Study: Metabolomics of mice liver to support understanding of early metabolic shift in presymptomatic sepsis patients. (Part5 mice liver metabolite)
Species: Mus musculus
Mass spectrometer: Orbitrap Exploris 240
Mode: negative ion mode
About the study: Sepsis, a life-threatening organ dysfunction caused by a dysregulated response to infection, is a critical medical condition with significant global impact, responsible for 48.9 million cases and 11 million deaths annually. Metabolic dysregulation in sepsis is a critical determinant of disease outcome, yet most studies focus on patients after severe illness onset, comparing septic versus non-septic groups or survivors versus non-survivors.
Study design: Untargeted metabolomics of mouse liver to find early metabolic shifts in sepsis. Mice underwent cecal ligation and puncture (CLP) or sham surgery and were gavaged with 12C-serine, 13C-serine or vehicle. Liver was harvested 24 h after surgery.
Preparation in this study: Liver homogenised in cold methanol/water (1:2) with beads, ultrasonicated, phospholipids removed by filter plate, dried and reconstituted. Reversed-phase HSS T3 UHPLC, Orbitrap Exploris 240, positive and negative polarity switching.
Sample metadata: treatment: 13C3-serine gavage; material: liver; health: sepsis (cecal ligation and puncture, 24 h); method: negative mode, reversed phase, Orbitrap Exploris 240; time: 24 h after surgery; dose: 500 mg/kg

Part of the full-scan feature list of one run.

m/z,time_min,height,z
233.078,1.43,3.1e5,1
127.870,1.43,2.7e5,-
227.895,1.43,2.1e5,-
207.837,1.43,2.1e5,-
205.840,1.43,2.0e5,-
197.808,1.43,1.7e5,-
219.845,1.43,1.6e5,-
197.902,1.43,1.5e5,-
137.899,1.43,1.4e5,-
257.819,1.43,1.2e5,-
255.822,1.43,1.1e5,-
343.995,1.43,1.1e5,1
221.843,1.43,1.0e5,-
229.874,1.43,1.0e5,-
170.833,1.43,9.5e4,-
161.850,1.43,7.9e4,-
199.805,1.43,7.8e4,-
219.863,1.43,7.0e4,-
209.834,1.43,7.0e4,-
168.836,1.43,5.9e4,-
172.830,1.43,5.6e4,-
199.899,1.43,5.6e4,-
301.905,1.43,5.3e4,-
302.147,1.45,2.0e5,-
377.086,1.45,1.6e5,1
185.057,1.45,1.0e5,-
455.102,1.45,6.9e4,-
304.000,1.45,5.8e4,-
404.105,1.45,5.6e4,-
285.940,1.45,5.0e4,-
283.078,1.46,3.9e5,1
220.083,1.46,3.4e5,1
203.067,1.46,2.9e5,-
142.051,1.46,2.2e5,-
188.942,1.46,2.2e5,-
246.110,1.46,2.1e5,-
417.917,1.46,2.1e5,1
374.042,1.46,1.9e5,-
266.088,1.46,1.5e5,1
214.989,1.46,1.3e5,-
229.937,1.46,1.2e5,-
329.045,1.46,1.2e5,-
157.931,1.46,1.1e5,-
101.024,1.46,9.9e4,-
116.072,1.46,9.0e4,-
300.990,1.46,7.3e4,-
189.940,1.46,5.7e4,-
141.936,1.46,5.7e4,-
384.073,1.46,5.5e4,-
259.986,1.47,2.7e5,-
388.058,1.47,1.5e5,-
267.994,1.47,1.2e5,-
249.958,1.47,1.2e5,-
260.089,1.47,1.2e5,-
274.105,1.47,1.1e5,-
324.094,1.47,1.1e5,-
258.979,1.47,7.7e4,-
241.926,1.47,6.8e4,-
173.057,1.47,5.7e4,-
251.955,1.47,5.0e4,-
237.934,1.50,3.5e5,-
275.907,1.50,3.4e5,-
247.962,1.50,1.9e5,-
119.035,1.50,1.8e5,1
387.115,1.50,1.3e5,1
149.045,1.50,1.1e5,-
239.930,1.50,1.1e5,-
341.109,1.50,1.1e5,1
180.974,1.50,9.6e4,-
230.022,1.50,8.9e4,-
134.988,1.50,8.8e4,-
247.049,1.50,7.2e4,-
277.904,1.50,5.2e4,-
127.870,1.51,3.7e5,-
157.872,1.51,3.3e5,-
308.971,1.51,2.9e5,1
382.921,1.51,2.3e5,-
380.924,1.51,2.2e5,-
365.005,1.51,2.2e5,1
319.000,1.51,2.2e5,1
197.808,1.51,1.6e5,-
195.811,1.51,1.4e5,-
367.954,1.51,1.2e5,-
183.848,1.51,1.1e5,-
221.842,1.51,1.1e5,-
348.941,1.51,8.4e4,-
256.955,1.51,7.4e4,-
336.052,1.51,6.4e4,-
296.917,1.51,6.3e4,-
185.845,1.51,6.1e4,-
384.918,1.51,6.0e4,-
342.952,1.51,5.9e4,-
207.837,1.52,3.8e5,-
205.840,1.52,3.6e5,-
137.899,1.52,3.3e5,-
197.902,1.52,3.2e5,-
219.845,1.52,1.8e5,-
161.850,1.52,1.5e5,-
229.874,1.52,1.4e5,-
163.847,1.52,1.3e5,-
209.834,1.52,1.2e5,-
257.819,1.52,1.0e5,-
199.899,1.52,1.0e5,-
255.822,1.52,1.0e5,-
148.879,1.52,8.7e4,-
239.903,1.52,8.0e4,-
228.846,1.52,7.9e4,-
199.805,1.52,7.7e4,-
153.913,1.52,7.4e4,-
303.922,1.52,7.2e4,-
189.870,1.52,6.5e4,-
168.836,1.52,5.9e4,-
133.907,1.52,5.7e4,-
172.868,1.52,5.6e4,-
213.873,1.52,5.5e4,-
172.830,1.52,5.4e4,-
305.918,1.52,5.3e4,-
511.793,1.52,5.1e4,1
129.936,1.53,3.2e5,-
173.926,1.53,1.4e5,-
163.941,1.53,1.4e5,-
123.902,1.53,1.3e5,-
101.941,1.53,1.3e5,-
238.875,1.53,1.2e5,-
144.923,1.53,1.1e5,-
179.936,1.53,1.0e5,-
219.863,1.53,9.6e4,-
85.947,1.53,8.5e4,-
248.904,1.53,7.7e4,-
129.867,1.53,7.4e4,-
143.935,1.53,7.2e4,-
220.909,1.53,6.4e4,-
465.787,1.53,6.3e4,1
123.878,1.53,6.2e4,-
158.908,1.53,5.2e4,-
203.068,1.54,3.3e5,-
260.089,1.54,2.9e5,-
188.942,1.54,2.8e5,1
102.949,1.54,2.8e5,-
159.078,1.54,2.6e5,-
145.062,1.54,2.6e5,-
219.099,1.54,2.4e5,-
233.078,1.54,2.0e5,-
229.937,1.54,1.9e5,-
191.020,1.54,1.8e5,-
185.057,1.54,1.7e5,-
157.931,1.54,1.6e5,-
170.942,1.54,1.4e5,-
195.051,1.54,1.3e5,-
177.903,1.54,1.1e5,-
186.934,1.54,9.8e4,-
347.072,1.54,8.8e4,-
141.936,1.54,7.8e4,-
154.947,1.54,7.6e4,-
269.055,1.54,7.3e4,-
229.987,1.54,6.1e4,-
274.985,1.54,6.0e4,-
197.940,1.54,5.8e4,-
142.945,1.54,5.8e4,-
261.073,1.55,2.7e5,-
143.952,1.55,1.4e5,-
226.997,1.55,1.4e5,-
185.947,1.55,1.3e5,-
305.013,1.55,1.3e5,-
175.942,1.55,1.1e5,-
128.035,1.55,9.8e4,-
191.050,1.55,7.3e4,-
189.940,1.55,6.9e4,-
299.919,1.55,6.6e4,-
160.842,1.57,3.3e5,-
253.131,1.57,1.3e5,-
339.838,1.57,1.0e5,-
290.088,1.57,7.2e4,-
320.955,1.59,1.1e5,-
275.022,1.60,2.8e5,-
331.948,1.60,1.7e5,-
71.014,1.60,1.6e5,-
227.937,1.60,1.3e5,-
222.910,1.60,1.2e5,-
232.939,1.60,1.1e5,-
319.947,1.60,9.1e4,-
159.011,1.60,8.9e4,1
215.937,1.60,8.6e4,-
390.870,1.60,7.7e4,1
183.947,1.60,5.4e4,-
221.902,1.61,2.4e5,-
207.051,1.61,1.4e5,1
257.879,1.61,1.4e5,-
177.912,1.61,8.2e4,-
259.876,1.61,8.2e4,-
125.018,1.61,6.8e4,-
173.057,1.62,5.1e4,-
195.811,1.66,1.1e5,-
199.805,1.66,6.5e4,-
265.851,1.66,5.4e4,-
219.845,1.67,2.3e5,-
197.808,1.67,1.4e5,-
257.819,1.67,1.2e5,-
255.822,1.67,1.1e5,-
100.934,1.68,1.9e5,-
163.847,1.68,1.8e5,-
209.834,1.68,1.7e5,-
219.863,1.68,1.5e5,-
165.844,1.68,6.9e4,-
228.846,1.68,6.4e4,-
141.912,1.68,5.1e4,-
187.874,1.70,1.4e5,-
129.867,1.70,1.3e5,-
153.912,1.70,1.1e5,-
223.901,1.70,9.9e4,-
189.870,1.70,9.8e4,-
213.873,1.70,9.0e4,-
293.885,1.70,8.2e4,-
173.926,1.70,7.7e4,-
265.890,1.70,6.6e4,-
144.923,1.70,6.5e4,-
123.878,1.70,6.5e4,-
143.884,1.70,6.4e4,-
275.918,1.70,6.2e4,-
91.912,1.70,5.9e4,-
283.856,1.70,5.7e4,-
338.859,1.70,5.0e4,-
179.936,1.73,1.2e5,-
307.856,1.73,1.1e5,-
465.787,1.73,8.2e4,-
229.874,1.74,2.0e5,-
511.793,1.74,9.3e4,-
344.866,1.74,6.0e4,-
201.136,1.76,2.9e5,1
102.949,1.76,2.6e5,-
136.863,1.76,1.7e5,-
239.903,1.76,1.1e5,-
231.871,1.76,8.1e4,-
257.914,1.76,7.1e4,-
180.900,1.77,1.4e5,-
221.842,1.77,1.3e5,-
196.073,1.77,1.2e5,-
180.973,1.77,1.0e5,-
159.869,1.77,5.0e4,-
230.115,1.78,2.8e5,1
290.100,1.78,8.8e4,-
161.850,1.79,1.9e5,-
199.899,1.79,1.5e5,-
238.875,1.79,1.1e5,-
133.907,1.79,7.7e4,-
148.879,1.79,7.6e4,-
248.904,1.79,7.3e4,-
303.913,1.79,7.1e4,-
358.210,1.79,6.2e4,-
242.887,1.79,5.4e4,-
230.843,1.79,5.2e4,-
220.909,1.79,5.2e4,-
100.934,1.80,2.1e5,-
101.941,1.80,1.2e5,-
254.982,1.80,1.1e5,-
143.935,1.81,1.1e5,-
270.010,1.83,3.7e5,-
419.933,1.83,3.4e5,1
400.055,1.83,3.2e5,1
446.061,1.83,2.8e5,1
251.973,1.83,2.8e5,-
250.965,1.83,2.5e5,-
349.119,1.83,1.5e5,-
240.937,1.83,1.4e5,-
582.866,1.83,1.1e5,1
241.945,1.83,1.1e5,-
653.940,1.83,1.0e5,-
373.927,1.83,1.0e5,-
307.000,1.83,9.4e4,-
103.920,1.83,9.0e4,-
242.015,1.83,8.7e4,-
188.941,1.83,8.4e4,-
252.962,1.83,8.0e4,-
324.036,1.83,8.0e4,-
318.953,1.83,8.0e4,-
303.005,1.83,8.0e4,-
273.972,1.83,7.1e4,-
258.999,1.83,6.7e4,-
329.989,1.83,6.5e4,-
89.941,1.83,6.2e4,-
345.045,1.83,6.1e4,-
232.041,1.83,6.0e4,-
276.913,1.83,5.6e4,-
319.961,1.83,5.3e4,-
407.933,1.83,5.3e4,-
87.925,1.83,5.2e4,-
458.011,1.83,5.2e4,-
328.982,1.84,1.9e5,-
242.934,1.84,8.9e4,-
374.987,1.84,7.4e4,-
276.139,1.85,2.7e5,-
158.908,1.85,6.3e4,-
213.918,1.85,5.2e4,-
304.869,1.86,2.0e5,-
711.221,1.86,1.9e5,1
274.859,1.86,6.3e4,-
197.902,1.87,3.2e5,-
205.840,1.87,2.9e5,-
665.215,1.87,2.1e5,1
100.934,1.87,1.6e5,-
163.941,1.87,1.6e5,-
129.936,1.87,1.4e5,-
123.902,1.87,1.4e5,-
209.834,1.87,1.1e5,-
238.875,1.87,1.0e5,-
199.899,1.87,9.9e4,-
129.867,1.87,9.3e4,-
153.912,1.87,8.5e4,-
187.874,1.87,8.3e4,-
223.902,1.87,8.3e4,-
248.904,1.87,6.9e4,-
293.885,1.87,6.8e4,-
213.873,1.87,6.4e4,-
275.919,1.87,6.1e4,-
161.850,1.88,1.3e5,-
465.787,1.88,1.0e5,1
511.793,1.88,9.5e4,1
303.913,1.88,5.8e4,-
381.091,1.90,1.5e5,-
134.988,1.90,9.2e4,-
383.098,1.90,8.6e4,-
494.790,1.90,5.6e4,-
272.173,1.91,3.9e5,1
348.859,1.91,2.0e5,-
229.874,1.91,1.9e5,-
348.026,1.91,1.4e5,-
126.881,1.91,1.3e5,-
136.910,1.91,1.2e5,-
336.859,1.91,1.2e5,1
128.878,1.91,9.1e4,-
208.028,1.91,7.7e4,-
349.868,1.91,7.3e4,-
173.093,1.91,6.9e4,-
231.871,1.91,6.7e4,-
303.029,1.91,5.9e4,-
170.871,1.92,1.3e5,-
339.838,1.92,8.5e4,1
172.868,1.92,8.5e4,-
238.858,1.92,6.7e4,-
272.958,1.93,1.6e5,-
164.836,1.93,1.4e5,-
258.978,1.93,1.4e5,-
304.984,1.93,1.4e5,-
305.992,1.93,1.1e5,-
183.848,1.93,1.0e5,-
256.955,1.93,1.0e5,-
187.861,1.93,9.5e4,-
128.035,1.93,9.0e4,-
463.923,1.93,8.2e4,-
185.845,1.93,7.5e4,-
168.836,1.93,7.0e4,-
295.963,1.93,6.1e4,-
189.858,1.93,5.8e4,-
299.919,1.93,5.0e4,-
322.900,1.93,5.0e4,-
116.035,1.94,1.2e5,-
74.025,1.94,5.9e4,-
172.830,1.94,5.7e4,-
155.874,1.95,3.4e5,-
157.872,1.95,2.1e5,-
244.167,1.95,9.9e4,-
170.833,1.95,9.8e4,-
224.023,1.95,6.8e4,-
159.869,1.95,5.5e4,-
340.943,1.96,3.8e5,1
321.930,1.96,3.5e5,1
309.041,1.96,3.1e5,1
315.941,1.96,2.3e5,1
281.046,1.96,2.1e5,1
357.907,1.96,1.5e5,1
350.972,1.96,1.3e5,-
325.970,1.96,1.2e5,-
239.077,1.96,1.1e5,-
405.982,1.96,1.1e5,1
119.035,1.96,1.0e5,-
331.199,1.96,9.3e4,-
335.999,1.96,8.9e4,-
437.919,1.96,6.5e4,-
229.048,1.96,5.1e4,-
483.925,1.96,5.0e4,-
395.953,1.98,2.4e5,1
344.956,1.98,6.3e4,-
102.949,1.99,2.6e5,1
234.062,2.00,5.7e4,-
219.845,2.01,2.4e5,-
257.819,2.01,1.1e5,-
197.902,2.03,3.8e5,-
163.847,2.03,2.3e5,-
161.850,2.03,2.2e5,-
209.834,2.03,1.8e5,-
221.842,2.03,1.5e5,-
187.874,2.03,1.5e5,-
219.863,2.03,1.4e5,-
199.899,2.03,1.2e5,-
197.808,2.03,1.2e5,-
129.867,2.03,1.2e5,-
123.902,2.03,1.2e5,-
255.822,2.03,1.1e5,-
195.811,2.03,1.1e5,-
189.871,2.03,1.1e5,-
